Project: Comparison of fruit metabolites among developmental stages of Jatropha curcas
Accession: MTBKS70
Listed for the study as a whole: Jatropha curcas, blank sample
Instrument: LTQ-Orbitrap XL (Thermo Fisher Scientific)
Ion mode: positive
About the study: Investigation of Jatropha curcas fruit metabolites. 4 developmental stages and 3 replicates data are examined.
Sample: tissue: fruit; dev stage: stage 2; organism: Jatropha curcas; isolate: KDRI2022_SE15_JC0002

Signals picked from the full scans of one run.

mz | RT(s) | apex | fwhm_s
143.034 | 580 | 6.4e4 | 12
438.980 | 582 | 3.0e5 | 14
599.058 | 582 | 2.0e5 | 10
160.060 | 582 | 1.4e5 | 17
437.973 | 582 | 1.3e5 | 12
210.065 | 582 | 1.3e5 | 10
346.124 | 582 | 7.1e4 | 9
385.061 | 584 | 7.1e5 | 9
407.043 | 584 | 4.6e5 | 10
404.035 | 584 | 3.7e5 | 10
129.018 | 584 | 3.6e5 | 9
402.088 | 584 | 2.8e5 | 10
157.013 | 584 | 2.7e5 | 7
793.073 | 584 | 2.3e5 | 9
238.092 | 584 | 2.3e5 | 10
500.048 | 584 | 2.2e5 | 9
631.007 | 584 | 1.4e5 | 9
423.017 | 584 | 1.1e5 | 10
621.052 | 584 | 7.5e4 | 10
985.101 | 584 | 7.1e4 | 7
906.429 | 586 | 1.2e5 | 14
290.135 | 586 | 1.1e5 | 11
407.030 | 586 | 1.1e5 | 14
615.035 | 586 | 9.9e4 | 14
278.572 | 586 | 7.4e4 | 9
314.144 | 586 | 7.4e4 | 11
807.062 | 586 | 7.0e4 | 10
212.008 | 588 | 3.1e5 | 16
1102.699 | 588 | 2.6e5 | 405
188.092 | 588 | 2.4e5 | 18
206.102 | 588 | 1.6e5 | 18
193.071 | 588 | 1.4e5 | 66
589.083 | 588 | 9.5e4 | 11
136.507 | 589 | 1.5e5 | 11
206.066 | 589 | 9.8e4 | 13
177.034 | 591 | 3.8e5 | 9
397.055 | 591 | 1.9e5 | 17
309.021 | 591 | 1.5e5 | 17
612.941 | 593 | 7.5e4 | 15
199.180 | 595 | 7.0e4 | 162
162.076 | 597 | 6.7e5 | 19
246.145 | 599 | 9.8e4 | 15
834.909 | 600 | 7.4e4 | 60
283.263 | 602 | 5.4e5 | 622
818.913 | 602 | 2.4e5 | 146
166.035 | 602 | 1.1e5 | 464
281.247 | 602 | 9.0e4 | 78
411.700 | 602 | 8.3e4 | 9
143.040 | 602 | 8.3e4 | 60
201.993 | 604 | 1.2e5 | 69
328.321 | 604 | 1.2e5 | 95
1146.754 | 604 | 8.2e4 | 105
239.112 | 604 | 6.9e4 | 9
177.034 | 606 | 5.6e5 | 17
217.118 | 606 | 1.6e5 | 24
563.933 | 606 | 6.9e4 | 17
209.024 | 606 | 6.7e4 | 102
315.071 | 608 | 3.7e5 | 15
215.139 | 608 | 1.8e5 | 19
251.034 | 608 | 1.8e5 | 79
297.058 | 608 | 1.2e5 | 149
300.289 | 608 | 1.1e5 | 60
333.081 | 608 | 1.0e5 | 17
205.029 | 608 | 6.9e4 | 11
245.077 | 608 | 6.8e4 | 13
391.284 | 610 | 3.1e5 | 319
130.050 | 610 | 2.8e5 | 15
134.987 | 610 | 2.6e5 | 121
818.412 | 612 | 2.6e5 | 170
130.008 | 612 | 1.8e5 | 113
235.185 | 612 | 8.4e4 | 41
235.175 | 612 | 7.8e4 | 28
120.024 | 612 | 7.3e4 | 103
127.039 | 614 | 3.9e5 | 9
551.853 | 614 | 1.2e5 | 73
102.013 | 614 | 7.4e4 | 87
180.087 | 616 | 1.3e5 | 86
123.055 | 617 | 1.1e5 | 13
245.113 | 619 | 4.1e5 | 13
127.039 | 619 | 4.1e5 | 17
170.081 | 619 | 3.5e5 | 15
195.063 | 619 | 1.1e5 | 99
188.092 | 621 | 2.7e5 | 13
174.076 | 621 | 2.3e5 | 20
176.055 | 621 | 1.2e5 | 11
179.013 | 621 | 9.2e4 | 104
206.102 | 623 | 2.0e5 | 13
392.287 | 623 | 8.7e4 | 322
125.986 | 625 | 7.3e4 | 103
553.595 | 625 | 6.5e4 | 15
219.134 | 627 | 1.5e5 | 18
297.242 | 627 | 8.8e4 | 216
132.102 | 627 | 7.7e4 | 16
159.006 | 627 | 7.2e4 | 141
193.131 | 627 | 6.6e4 | 41
130.050 | 629 | 3.4e5 | 24
436.342 | 629 | 7.5e4 | 108
177.034 | 630 | 5.2e5 | 24
319.062 | 634 | 3.1e5 | 15
218.060 | 636 | 1.6e5 | 121
